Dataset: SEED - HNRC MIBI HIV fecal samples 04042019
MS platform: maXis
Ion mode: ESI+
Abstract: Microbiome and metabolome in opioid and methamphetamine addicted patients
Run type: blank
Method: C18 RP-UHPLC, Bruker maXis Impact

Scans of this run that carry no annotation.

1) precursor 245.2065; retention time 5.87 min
59.993,4.8 | 71.089,3.9 | 77.017,100.0 | 79.015,7.5 | 120.081,3.4 | 124.091,10.5 | 133.105,3.4 | 154.071,5.6 | 170.099,4.1 | 245.207,59.7

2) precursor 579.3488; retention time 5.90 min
89.061,33.4 | 121.067,13.8 | 133.087,44.6 | 142.940,23.5 | 147.082,18.9 | 165.091,15.1 | 177.115,29.1 | 191.144,21.0 | 209.117,12.6 | 235.172,28.6 | 245.207,8.9 | 253.146,6.9 | 259.211,7.7 | 279.199,10.5 | 284.191,27.5 | 311.128,100.0 | 312.134,9.6 | 371.231,7.5

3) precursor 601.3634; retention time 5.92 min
89.060,6.2 | 133.087,11.0 | 142.940,15.6 | 147.083,2.3 | 177.114,9.6 | 221.141,2.3 | 245.205,2.9 | 311.129,100.0 | 312.134,15.3 | 313.131,4.6 | 329.142,8.4 | 523.318,2.2 | 598.410,5.7 | 599.260,5.4

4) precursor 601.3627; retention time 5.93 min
89.060,6.1 | 133.087,10.8 | 142.940,19.7 | 177.113,5.1 | 191.109,2.6 | 254.212,2.1 | 311.129,100.0 | 312.132,18.2 | 313.129,6.7 | 329.140,7.5 | 598.410,10.0 | 599.266,7.0 | 599.414,3.2

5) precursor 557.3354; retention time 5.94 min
89.060,15.0 | 102.066,4.4 | 120.956,6.0 | 133.087,18.7 | 147.080,7.9 | 155.100,5.4 | 177.115,9.5 | 191.110,5.4 | 221.143,10.5 | 254.213,100.0 | 255.216,21.6 | 259.200,4.7 | 271.240,20.5 | 272.247,8.1 | 289.146,5.2 | 293.225,16.1 | 371.228,4.6 | 445.153,8.3

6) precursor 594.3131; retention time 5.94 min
142.940,16.8 | 291.145,3.2 | 292.895,3.8 | 293.221,3.3 | 311.129,100.0 | 312.131,15.4 | 313.125,4.0 | 329.139,5.1 | 544.831,2.2

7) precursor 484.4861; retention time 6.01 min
133.087,4.7 | 142.940,3.2 | 175.111,2.2 | 214.254,100.0 | 215.258,16.7 | 254.212,21.3 | 255.219,2.7 | 271.150,3.7 | 311.127,14.2 | 405.262,28.9 | 406.266,3.7 | 407.272,2.3

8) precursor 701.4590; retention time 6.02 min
89.061,47.9 | 131.072,12.1 | 133.086,95.9 | 163.075,10.6 | 166.092,10.6 | 177.112,37.2 | 199.126,12.7 | 221.140,12.6 | 254.213,100.0 | 255.217,32.4 | 269.141,9.2 | 293.218,10.9 | 294.222,10.0 | 302.169,16.6 | 311.130,26.7 | 405.262,20.8 | 644.022,10.0 | 652.418,9.4

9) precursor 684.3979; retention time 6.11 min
86.036,33.0 | 121.066,28.7 | 147.080,23.0 | 153.021,100.0 | 165.093,48.7 | 171.032,21.7 | 197.049,46.7 | 233.189,91.7 | 234.194,22.7 | 241.075,82.0 | 277.216,96.1 | 278.218,22.9 | 285.100,28.7 | 329.122,31.4 | 507.197,39.8 | 545.213,24.4 | 555.244,23.8 | 684.399,49.2

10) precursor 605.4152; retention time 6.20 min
87.046,9.8 | 89.062,50.7 | 102.070,9.0 | 124.083,10.0 | 131.072,7.4 | 133.088,100.0 | 134.092,6.6 | 146.096,5.9 | 147.083,15.2 | 155.102,13.9 | 173.099,7.2 | 175.101,7.6 | 177.115,52.3 | 191.110,9.3 | 199.129,7.7 | 221.142,17.0 | 259.210,9.8 | 415.261,5.9

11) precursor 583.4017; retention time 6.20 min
87.046,8.9 | 89.061,46.8 | 102.070,8.5 | 124.083,10.3 | 131.073,6.9 | 133.088,100.0 | 134.092,6.6 | 147.083,17.3 | 155.102,13.5 | 173.099,6.8 | 175.100,6.8 | 177.115,49.7 | 191.110,10.7 | 199.129,7.2 | 221.142,14.9 | 259.210,9.6 | 327.207,5.6 | 371.234,6.4

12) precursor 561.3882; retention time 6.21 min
87.046,9.4 | 89.061,48.7 | 102.069,10.4 | 124.083,10.7 | 131.073,7.0 | 133.088,100.0 | 134.092,6.4 | 147.083,21.9 | 155.102,12.7 | 173.099,8.3 | 175.100,7.1 | 177.115,50.5 | 191.110,14.4 | 199.129,6.8 | 221.142,14.1 | 259.210,10.5 | 327.207,7.0 | 371.233,6.5

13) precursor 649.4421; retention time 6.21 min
87.046,9.1 | 89.061,47.1 | 102.070,9.0 | 124.083,11.3 | 131.073,8.0 | 133.088,100.0 | 134.092,6.5 | 146.096,5.7 | 147.083,11.0 | 155.102,15.7 | 173.099,5.8 | 175.100,8.4 | 177.115,57.0 | 191.110,7.1 | 199.129,9.3 | 221.142,20.0 | 259.210,9.0 | 265.169,6.3

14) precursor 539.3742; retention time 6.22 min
87.046,9.2 | 89.061,54.8 | 102.070,11.2 | 124.083,11.3 | 131.072,6.6 | 133.088,100.0 | 134.091,6.3 | 147.083,26.3 | 155.102,11.5 | 173.099,9.2 | 175.101,6.2 | 177.115,45.9 | 191.110,16.2 | 199.128,6.2 | 221.142,12.4 | 259.210,10.7 | 283.179,6.9 | 327.207,7.6

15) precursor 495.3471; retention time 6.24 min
87.046,9.4 | 89.061,58.3 | 102.069,9.0 | 124.083,9.9 | 133.088,100.0 | 134.091,6.4 | 147.083,40.2 | 155.101,8.5 | 173.099,13.4 | 175.101,5.4 | 177.115,41.5 | 191.110,25.0 | 221.142,7.9 | 235.137,8.4 | 239.153,7.8 | 259.210,11.2 | 283.179,9.5 | 327.207,7.2

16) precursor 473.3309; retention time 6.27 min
87.046,11.3 | 89.060,61.5 | 102.069,7.3 | 133.087,100.0 | 134.091,7.6 | 147.082,50.7 | 173.098,16.6 | 177.114,33.4 | 191.108,31.4 | 195.125,9.2 | 196.146,6.7 | 209.120,7.2 | 221.140,7.9 | 235.133,8.5 | 239.152,14.3 | 259.210,12.7 | 283.177,8.7 | 437.238,6.7

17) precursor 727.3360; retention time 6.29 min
133.087,0.8 | 233.190,0.5 | 277.219,0.6 | 607.385,0.7 | 625.398,2.6 | 626.400,2.3 | 627.403,4.3 | 628.407,0.7 | 727.336,100.0

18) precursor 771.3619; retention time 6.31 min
133.087,0.7 | 277.218,0.5 | 651.416,0.6 | 669.423,3.3 | 670.426,4.5 | 671.429,6.1 | 672.432,1.4 | 771.362,100.0

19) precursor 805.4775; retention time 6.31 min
89.061,7.3 | 131.072,2.9 | 133.087,20.5 | 165.092,3.9 | 175.098,3.3 | 177.113,14.1 | 221.140,4.9 | 233.192,6.2 | 277.219,18.1 | 278.222,3.4 | 321.245,5.9 | 579.342,3.7 | 691.467,25.7 | 692.471,10.3 | 708.494,100.0 | 709.497,42.5 | 710.500,10.5 | 713.449,28.9

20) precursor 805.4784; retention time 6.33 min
89.061,7.1 | 131.071,3.3 | 133.087,20.9 | 165.092,3.6 | 175.098,3.0 | 177.114,13.8 | 221.140,4.9 | 233.192,6.6 | 277.219,18.3 | 278.222,3.8 | 321.245,5.9 | 579.343,4.0 | 691.468,25.5 | 692.472,10.6 | 708.495,100.0 | 709.498,42.8 | 710.501,10.6 | 713.450,29.9

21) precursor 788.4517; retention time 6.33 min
89.061,18.7 | 131.072,6.1 | 133.087,50.3 | 165.092,8.6 | 175.098,5.8 | 177.114,27.3 | 221.140,8.3 | 233.192,18.7 | 277.218,46.1 | 278.222,9.3 | 321.246,9.8 | 579.343,6.0 | 691.468,31.5 | 692.471,15.2 | 708.494,100.0 | 709.497,44.4 | 710.500,11.5 | 713.449,9.3

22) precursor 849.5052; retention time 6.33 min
89.061,6.8 | 131.071,3.1 | 133.087,18.7 | 175.098,3.5 | 177.114,12.8 | 221.140,4.3 | 233.192,6.2 | 277.219,15.5 | 278.222,3.2 | 321.245,5.2 | 581.388,16.4 | 582.392,3.8 | 735.495,20.4 | 736.498,9.1 | 752.521,100.0 | 753.524,44.2 | 754.527,11.6 | 757.476,10.7

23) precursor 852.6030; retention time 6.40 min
133.087,3.9 | 272.224,6.7 | 277.218,3.6 | 310.173,9.2 | 316.188,20.4 | 328.182,20.1 | 346.193,7.1 | 399.220,7.9 | 537.398,5.5 | 581.387,100.0 | 582.390,33.3 | 583.394,6.7 | 599.398,7.1 | 735.493,4.6 | 752.519,21.1 | 753.523,11.7 | 754.525,3.5 | 757.475,6.5

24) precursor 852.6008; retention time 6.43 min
133.087,5.3 | 277.218,5.4 | 310.172,8.5 | 316.188,86.8 | 328.181,20.5 | 346.191,6.6 | 399.218,7.7 | 537.397,6.4 | 581.386,100.0 | 582.389,30.5 | 583.391,6.8 | 599.396,6.9 | 735.490,4.3 | 752.518,24.5 | 753.521,13.6 | 754.524,3.9 | 757.473,10.3 | 758.479,5.1

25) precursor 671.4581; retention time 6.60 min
87.046,12.2 | 89.062,54.7 | 121.067,28.9 | 124.083,10.6 | 131.073,10.9 | 133.089,100.0 | 147.083,19.5 | 149.099,8.1 | 155.102,10.4 | 165.095,25.3 | 175.100,12.0 | 177.116,51.4 | 209.121,8.2 | 221.143,15.8 | 233.195,68.1 | 234.198,11.8 | 277.222,62.6 | 278.225,12.4

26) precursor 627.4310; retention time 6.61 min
87.046,11.0 | 89.062,52.6 | 102.070,8.9 | 121.067,32.4 | 124.083,11.7 | 131.073,9.8 | 133.089,100.0 | 147.084,21.3 | 155.103,10.5 | 165.094,28.0 | 175.100,11.1 | 177.116,49.9 | 209.122,8.6 | 221.143,14.6 | 233.195,69.9 | 234.198,12.4 | 277.222,62.7 | 278.225,12.8

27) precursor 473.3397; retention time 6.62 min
87.047,11.0 | 89.062,57.5 | 93.073,8.9 | 102.070,8.2 | 121.068,100.0 | 122.072,9.8 | 124.084,8.1 | 133.090,80.9 | 147.085,31.5 | 149.100,12.8 | 165.096,44.7 | 177.118,33.8 | 209.123,10.6 | 221.145,7.6 | 233.197,76.8 | 234.200,15.5 | 277.224,45.3 | 278.228,9.9

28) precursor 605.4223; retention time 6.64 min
87.046,10.0 | 89.063,62.5 | 102.071,8.1 | 121.068,40.4 | 131.074,8.3 | 133.089,100.0 | 147.085,29.8 | 149.100,13.7 | 165.095,39.6 | 177.117,42.6 | 209.123,13.0 | 221.144,8.1 | 233.197,90.2 | 234.198,18.4 | 259.213,9.2 | 277.224,93.1 | 278.228,17.2 | 321.251,8.1

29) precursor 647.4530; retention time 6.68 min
87.047,6.3 | 89.062,42.2 | 121.068,30.3 | 133.090,77.4 | 134.093,6.0 | 147.084,25.4 | 149.100,11.1 | 163.116,5.9 | 165.095,31.2 | 177.117,27.7 | 191.112,6.2 | 209.123,10.2 | 233.196,97.8 | 234.200,18.0 | 259.213,9.1 | 277.224,100.0 | 278.227,21.5 | 321.251,7.8

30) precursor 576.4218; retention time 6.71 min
89.062,41.5 | 121.067,35.8 | 133.089,79.2 | 147.083,22.4 | 149.099,8.1 | 165.094,42.9 | 177.116,31.0 | 209.121,15.9 | 233.195,88.1 | 234.198,15.4 | 259.211,6.7 | 277.222,100.0 | 278.226,20.3 | 321.249,10.4 | 447.268,19.3 | 559.395,24.6 | 560.398,9.1 | 576.422,10.4

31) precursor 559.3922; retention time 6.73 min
89.061,38.7 | 121.067,44.5 | 133.088,56.4 | 134.092,4.5 | 135.083,4.6 | 147.083,28.2 | 149.099,10.6 | 163.114,5.8 | 165.094,39.2 | 177.116,17.5 | 209.121,10.9 | 233.194,100.0 | 234.197,18.5 | 259.210,4.6 | 277.221,82.2 | 278.224,17.4 | 321.247,4.5 | 447.266,4.8

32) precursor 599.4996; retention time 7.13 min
90.056,83.1 | 91.058,3.8 | 95.083,2.7 | 109.101,3.3 | 211.207,6.2 | 300.254,88.6 | 301.257,22.3 | 302.257,3.6 | 344.220,6.2 | 595.388,4.1 | 596.385,100.0 | 597.386,33.4

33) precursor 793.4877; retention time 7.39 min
86.006,24.9 | 89.060,26.1 | 121.065,14.4 | 130.032,50.6 | 133.086,47.8 | 147.081,15.6 | 165.091,27.3 | 174.059,56.7 | 177.112,21.0 | 209.117,10.7 | 218.085,46.3 | 233.190,56.0 | 262.112,19.2 | 277.217,100.0 | 278.219,16.2 | 321.243,15.4 | 779.516,15.1 | 793.487,97.6

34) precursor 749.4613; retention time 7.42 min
86.006,34.1 | 89.060,18.5 | 121.065,16.4 | 130.032,67.4 | 133.086,46.9 | 147.081,20.4 | 165.091,29.0 | 174.058,65.1 | 177.113,23.7 | 218.085,57.8 | 233.190,67.4 | 259.206,11.2 | 262.111,20.1 | 277.217,100.0 | 278.220,20.6 | 321.243,16.5 | 735.487,12.0 | 749.462,90.3

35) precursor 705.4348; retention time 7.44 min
86.006,39.4 | 89.060,17.8 | 121.065,20.1 | 130.032,66.6 | 133.086,33.0 | 147.080,15.7 | 165.091,29.1 | 174.058,57.7 | 177.113,13.9 | 209.118,11.2 | 218.084,40.2 | 233.190,65.1 | 262.111,17.2 | 277.216,100.0 | 278.220,17.0 | 321.242,14.9 | 691.460,12.7 | 705.434,69.7

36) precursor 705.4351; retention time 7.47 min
86.006,23.1 | 89.060,26.1 | 121.064,18.6 | 130.032,38.6 | 133.086,56.3 | 147.080,15.5 | 165.092,28.5 | 174.058,41.1 | 177.112,24.4 | 209.117,12.9 | 218.084,31.4 | 233.191,69.0 | 262.113,11.2 | 277.217,100.0 | 278.219,16.0 | 321.243,14.4 | 691.460,25.6 | 705.435,49.6

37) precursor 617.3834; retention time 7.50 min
86.006,26.1 | 89.060,20.3 | 121.065,33.5 | 130.032,57.3 | 133.086,37.4 | 147.081,21.8 | 165.091,49.1 | 174.059,51.7 | 177.112,17.7 | 209.117,18.2 | 218.085,38.9 | 233.190,71.0 | 262.111,15.1 | 277.216,100.0 | 278.221,17.4 | 321.243,14.8 | 540.006,31.5 | 617.382,39.4

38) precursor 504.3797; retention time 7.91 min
89.060,2.7 | 129.066,4.4 | 133.088,10.2 | 134.090,2.7 | 148.112,47.0 | 149.116,8.7 | 165.091,4.3 | 166.096,3.3 | 183.173,2.4 | 254.212,100.0 | 255.216,11.9 | 256.216,2.5 | 311.233,12.9 | 312.235,2.2 | 315.182,5.1 | 316.185,4.9 | 371.244,2.3 | 372.245,4.2

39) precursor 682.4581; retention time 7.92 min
89.060,1.7 | 133.088,4.9 | 177.120,1.6 | 334.285,1.5 | 353.265,3.3 | 550.353,2.0 | 606.427,2.4 | 662.488,2.4 | 679.504,4.2 | 682.458,100.0

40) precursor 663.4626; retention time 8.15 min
87.046,7.8 | 89.061,42.8 | 131.072,7.2 | 133.087,100.0 | 134.091,7.8 | 165.093,8.5 | 175.100,9.1 | 177.114,42.9 | 213.093,15.7 | 221.140,9.4 | 233.193,16.3 | 239.109,22.1 | 257.120,6.6 | 265.126,11.5 | 277.220,27.0 | 283.137,7.9 | 327.164,6.2 | 647.443,11.1

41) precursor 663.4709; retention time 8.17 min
87.046,7.6 | 89.062,52.9 | 121.067,8.7 | 131.073,7.5 | 133.089,100.0 | 134.093,6.0 | 165.095,6.6 | 177.116,43.7 | 213.096,16.0 | 221.142,10.3 | 233.195,21.9 | 239.113,21.8 | 257.123,7.3 | 265.129,11.4 | 277.223,27.8 | 283.140,10.0 | 327.165,5.2 | 647.455,10.7

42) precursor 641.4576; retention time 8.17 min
89.062,49.8 | 131.074,6.8 | 133.089,100.0 | 134.093,8.3 | 175.102,10.3 | 177.117,47.7 | 213.096,29.6 | 221.144,10.3 | 239.113,30.2 | 240.115,10.7 | 257.123,10.0 | 265.130,14.2 | 283.140,12.8 | 301.152,7.8 | 309.155,6.9 | 327.168,11.6 | 351.241,8.7 | 371.198,7.0

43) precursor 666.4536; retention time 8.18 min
87.046,8.5 | 89.062,42.5 | 121.068,8.0 | 133.089,100.0 | 165.096,10.3 | 175.101,7.0 | 177.117,42.8 | 213.095,12.5 | 221.144,10.7 | 233.196,22.8 | 239.112,14.6 | 257.123,6.9 | 265.130,7.5 | 277.224,39.4 | 283.140,7.5 | 647.447,14.7 | 648.459,7.3 | 664.477,19.0

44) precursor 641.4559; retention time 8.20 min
87.047,5.4 | 89.062,50.4 | 131.073,10.6 | 133.089,100.0 | 175.100,6.7 | 177.116,40.4 | 213.096,27.3 | 214.099,5.4 | 221.143,10.7 | 239.112,22.8 | 240.116,5.8 | 241.125,6.4 | 257.123,7.2 | 265.128,12.3 | 283.141,11.0 | 301.152,8.3 | 327.166,8.6 | 345.176,5.4

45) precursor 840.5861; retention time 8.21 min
89.062,42.9 | 122.072,9.0 | 133.089,100.0 | 147.082,8.3 | 165.094,15.9 | 175.099,14.9 | 177.116,73.1 | 209.120,20.4 | 219.126,8.0 | 221.141,22.0 | 233.194,45.2 | 259.214,21.6 | 277.223,77.9 | 278.229,11.6 | 321.252,13.1 | 823.553,21.6 | 824.570,15.6 | 840.580,99.3

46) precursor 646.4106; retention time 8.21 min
80.949,11.6 | 89.061,25.0 | 133.088,23.1 | 144.083,5.2 | 254.831,4.5 | 261.144,4.3 | 277.217,6.1 | 284.150,4.4 | 306.773,8.5 | 308.771,5.1 | 328.777,4.5 | 359.213,4.5 | 361.246,4.0 | 366.732,5.0 | 567.265,4.2 | 569.353,4.5 | 613.362,5.3 | 646.412,100.0

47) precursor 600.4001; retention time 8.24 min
89.061,63.4 | 131.071,6.5 | 133.087,100.0 | 134.091,7.0 | 175.098,7.8 | 177.113,35.8 | 213.093,35.4 | 221.139,9.9 | 239.109,44.5 | 240.113,7.0 | 241.123,10.8 | 257.119,10.7 | 265.123,20.5 | 283.135,14.4 | 301.146,7.9 | 327.162,14.6 | 351.236,6.7 | 371.187,6.8

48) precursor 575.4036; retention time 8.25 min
89.060,61.4 | 121.065,10.0 | 133.086,100.0 | 134.090,8.3 | 165.092,13.8 | 177.112,43.2 | 213.091,25.3 | 221.139,8.6 | 233.191,29.7 | 239.107,33.0 | 257.118,11.0 | 265.122,11.0 | 277.217,42.4 | 283.134,12.7 | 301.143,7.5 | 327.160,8.1 | 447.259,10.2 | 559.383,9.4

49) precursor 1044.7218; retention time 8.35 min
89.060,24.8 | 131.072,11.1 | 133.086,100.0 | 177.112,68.0 | 213.092,8.4 | 219.125,15.0 | 221.140,15.1 | 239.103,8.5 | 265.123,12.5 | 265.168,15.2 | 283.131,9.1 | 327.160,19.5 | 347.188,9.4 | 353.215,8.3 | 916.580,8.5 | 1027.691,23.9 | 1028.693,25.5 | 1044.718,86.2

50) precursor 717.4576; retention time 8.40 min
102.092,5.8 | 130.086,9.5 | 146.118,6.1 | 174.112,16.3 | 217.135,100.0 | 218.136,10.3 | 277.193,27.4 | 303.169,4.8 | 321.217,75.0 | 322.219,14.7 | 347.962,5.1 | 349.211,31.0 | 350.221,4.9 | 436.259,15.1 | 496.317,67.7 | 497.317,21.6 | 498.325,5.4 | 715.451,4.4

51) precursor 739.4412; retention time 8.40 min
254.825,5.5 | 256.820,6.0 | 309.822,5.2 | 311.821,5.1 | 312.781,7.0 | 314.781,7.9 | 362.830,9.3 | 364.825,11.6 | 365.786,6.9 | 366.823,5.1 | 367.783,13.7 | 369.779,5.9 | 370.741,4.5 | 372.731,4.1 | 415.832,4.8 | 417.828,4.1 | 420.784,5.1 | 739.440,100.0

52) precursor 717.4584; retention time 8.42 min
130.083,8.3 | 174.113,22.8 | 217.134,83.3 | 218.137,26.3 | 254.822,6.9 | 277.193,31.6 | 303.168,8.7 | 321.217,100.0 | 322.220,20.1 | 323.224,7.4 | 349.214,39.5 | 392.235,11.9 | 436.260,12.9 | 496.317,83.5 | 497.325,24.8 | 713.452,6.9 | 714.442,14.1 | 715.455,16.3

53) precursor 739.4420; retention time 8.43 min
254.824,14.2 | 256.821,14.2 | 309.825,20.5 | 311.821,14.6 | 312.782,20.0 | 314.781,25.2 | 361.862,14.1 | 362.829,43.1 | 364.823,27.1 | 365.786,22.8 | 366.826,15.5 | 367.787,32.6 | 369.781,21.4 | 370.743,22.4 | 417.829,12.7 | 420.785,19.6 | 422.780,11.0 | 739.442,100.0

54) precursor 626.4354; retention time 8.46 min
133.087,2.1 | 355.075,3.0 | 393.973,2.1 | 476.995,2.7 | 477.991,2.8 | 478.994,3.6 | 540.006,2.3 | 541.007,11.2 | 542.008,2.5 | 559.016,3.5 | 622.034,3.2 | 623.032,100.0 | 624.032,25.8

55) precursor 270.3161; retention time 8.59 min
186.221,33.7 | 226.127,5.3 | 270.315,100.0

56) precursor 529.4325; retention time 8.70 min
89.060,43.0 | 121.066,41.7 | 133.086,67.8 | 147.081,25.7 | 149.095,6.8 | 165.091,66.5 | 177.115,39.5 | 209.116,7.7 | 221.139,6.6 | 233.190,100.0 | 234.192,12.3 | 277.217,88.3 | 278.219,8.0 | 321.243,8.1 | 403.232,32.7 | 404.235,8.0 | 515.355,29.3 | 516.361,7.2

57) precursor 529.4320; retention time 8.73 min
80.948,11.6 | 89.059,48.1 | 121.065,57.6 | 133.086,100.0 | 147.081,44.4 | 149.097,8.3 | 165.090,60.0 | 177.114,42.8 | 209.114,16.5 | 221.141,9.7 | 233.189,97.4 | 234.192,15.7 | 259.205,10.0 | 277.217,99.0 | 278.219,16.5 | 403.233,40.7 | 515.358,35.5 | 516.358,10.5

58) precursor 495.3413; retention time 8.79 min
80.949,7.2 | 112.035,3.3 | 138.908,4.1 | 155.069,3.2 | 184.888,5.0 | 198.859,3.6 | 233.189,10.0 | 254.826,5.6 | 277.218,3.6 | 292.190,15.6 | 308.178,5.0 | 316.188,4.9 | 361.239,3.3 | 364.191,4.3 | 421.333,7.4 | 492.366,14.3 | 493.257,4.2 | 493.315,100.0

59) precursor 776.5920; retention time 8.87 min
89.060,13.2 | 133.086,24.9 | 157.085,100.0 | 158.086,10.8 | 177.114,12.3 | 196.865,9.6 | 233.192,13.0 | 254.827,9.6 | 256.821,10.7 | 258.818,8.1 | 277.218,9.9 | 314.780,7.1 | 430.696,6.2 | 432.694,6.3 | 434.697,9.3 | 647.438,9.5 | 648.443,13.3 | 776.594,15.6

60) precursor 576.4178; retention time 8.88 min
89.061,40.5 | 121.067,40.1 | 133.088,73.4 | 147.082,32.9 | 149.099,14.5 | 165.093,45.5 | 177.115,35.9 | 191.109,8.5 | 209.120,19.6 | 221.140,11.9 | 233.193,73.8 | 234.197,16.1 | 277.220,100.0 | 278.224,20.6 | 321.248,12.3 | 447.267,23.6 | 559.391,29.5 | 576.418,13.2
